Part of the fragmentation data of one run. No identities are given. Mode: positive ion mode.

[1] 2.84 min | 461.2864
strong (>30%): 379.2830 461.2817
medium (5-30%): 401.2678 387.2426 388.2650 104.9909 195.1318 327.2292
weak (<5%): 196.1405 369.2492

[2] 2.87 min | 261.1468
strong (>30%): 98.9762
medium (5-30%): 141.0420 141.0079 177.1653 201.0623 160.0393 201.0210 160.0009 159.0352 99.9774

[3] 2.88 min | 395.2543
strong (>30%): 395.2557 321.2104
medium (5-30%): 335.2299 377.3434
weak (<5%): 321.2307 274.9380 334.9914 133.1188 102.1306 97.0992

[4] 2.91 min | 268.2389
strong (>30%): 143.1571 268.2409 152.1053 209.1632 251.1812
medium (5-30%): 167.1255 149.0238 84.0824 108.0821 185.1682

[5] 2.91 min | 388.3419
strong (>30%): 388.3428 283.2639
medium (5-30%): 371.3198 132.1054 129.0568 353.3125 371.2263
weak (<5%): 100.1158 371.2917 150.1109

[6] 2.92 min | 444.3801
strong (>30%): 444.3799
medium (5-30%): 59.0636 427.3743 185.1163
weak (<5%): 315.1770 88.1154 233.1864 324.2308 81.0713 121.0992

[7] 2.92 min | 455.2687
strong (>30%): 321.2086 455.2701
medium (5-30%): 395.2424
weak (<5%): 377.2307 335.2343 305.2105 184.0732

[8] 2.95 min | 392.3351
strong (>30%): 149.0229 234.2030 150.0261
medium (5-30%): 392.3297 250.2000 204.1947 167.0327 205.2015 252.9829 271.9392

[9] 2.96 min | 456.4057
strong (>30%): 322.2117 321.2093 396.2433 456.4022 100.1139 322.2300
medium (5-30%): 397.2323 88.1079 439.3718 88.1187

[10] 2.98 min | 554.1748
strong (>30%): 371.0996 355.0692
medium (5-30%): 223.0640 554.1768 281.0516 266.9990 207.0320 537.1499 297.0834
weak (<5%): 341.0155

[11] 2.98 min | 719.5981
strong (>30%): 363.3068
medium (5-30%): 659.3150 659.3494 184.0661 266.1455 250.1889 329.1654 538.3639 719.6046 405.3056

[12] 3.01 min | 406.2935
strong (>30%): 406.2924
medium (5-30%): 283.2592 266.1766 342.9965 248.1602
weak (<5%): 389.3048 307.2212 287.2438 88.1122 95.0846

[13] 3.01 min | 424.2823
strong (>30%): 424.2864 323.2283 237.1480
medium (5-30%): 266.1494 406.2614 239.1470 422.2681
weak (<5%): 383.2465 133.0892 96.9969

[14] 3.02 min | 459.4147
strong (>30%): 74.0986 385.2343 385.2565
medium (5-30%): 399.2453 184.0790 59.0651 244.1967

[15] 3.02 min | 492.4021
strong (>30%): 475.3036 363.1737 307.1049 102.1302 492.3971
medium (5-30%): 419.2388 411.1044 363.1939 175.1066 88.1140

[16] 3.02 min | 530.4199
strong (>30%): 530.4249 88.1134 443.3130
medium (5-30%): 355.2751 410.2597 369.2897 143.1561
weak (<5%): 121.0984

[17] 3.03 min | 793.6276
strong (>30%): 408.3093 793.6264 250.1761
medium (5-30%): 221.1751 362.3020 266.1725 406.2944
weak (<5%): 222.1810 220.1691 249.1703

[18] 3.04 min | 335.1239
strong (>30%): 256.9655 149.0218 274.9734

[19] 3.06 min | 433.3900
strong (>30%): 373.2498 373.2880 373.2669 350.1709 88.1111
medium (5-30%): 173.1371 350.2013 147.1167 59.0658 349.1680

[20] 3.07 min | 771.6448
strong (>30%): 771.6399 244.1921 711.4832
medium (5-30%): 173.1322 228.1968 163.1486 386.3283 209.1548 487.3925 131.0882

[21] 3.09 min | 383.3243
strong (>30%): 323.2268
medium (5-30%): 383.3282
weak (<5%): 341.2361 309.2096 322.2033 324.2310

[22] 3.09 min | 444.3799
strong (>30%): 444.3799 324.2292 59.0623
medium (5-30%): 310.2114 323.2274 384.2504 100.1127 384.2905
weak (<5%): 427.3953 315.1862

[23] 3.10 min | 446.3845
strong (>30%): 309.2112 405.2359 446.3878 390.2230 411.3665 374.2136 326.2450 59.0628 405.2224
medium (5-30%): 373.2327

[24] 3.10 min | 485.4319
strong (>30%): 324.2304 485.4366 323.2262
medium (5-30%): 384.2539 100.1132 307.2430 425.2757 425.2205 342.2364 384.2390

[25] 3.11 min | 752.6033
strong (>30%): 408.3099 221.1763
medium (5-30%): 250.1761 362.3026 752.6144 367.2854 689.5100 692.4984 391.2902 266.1730

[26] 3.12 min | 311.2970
strong (>30%): 294.2145 276.1967 311.2989
medium (5-30%): 220.1277 269.1644 143.1266 123.0818 223.1029 221.1193 85.0313

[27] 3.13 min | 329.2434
strong (>30%): 329.2433
medium (5-30%): 98.9864 250.9972 252.9982 174.9918
weak (<5%): 176.9912 326.9751 183.0564 176.9996 312.1682

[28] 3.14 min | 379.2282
strong (>30%): 338.2019
medium (5-30%): 379.2273 336.1932 319.1512 238.1586 192.1759 282.1433
weak (<5%): 194.0952 338.2366 296.1621

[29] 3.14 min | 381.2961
strong (>30%): 381.2962 323.2274
medium (5-30%): 363.3136 340.1987
weak (<5%): 89.0638

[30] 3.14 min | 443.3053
strong (>30%): 323.2260
medium (5-30%): 309.2090 383.2494
weak (<5%): 341.2346 353.2398 325.2278

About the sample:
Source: Mus musculus
Material: plasma
Enos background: +/+
Genotype: db/m
Health: control
Study: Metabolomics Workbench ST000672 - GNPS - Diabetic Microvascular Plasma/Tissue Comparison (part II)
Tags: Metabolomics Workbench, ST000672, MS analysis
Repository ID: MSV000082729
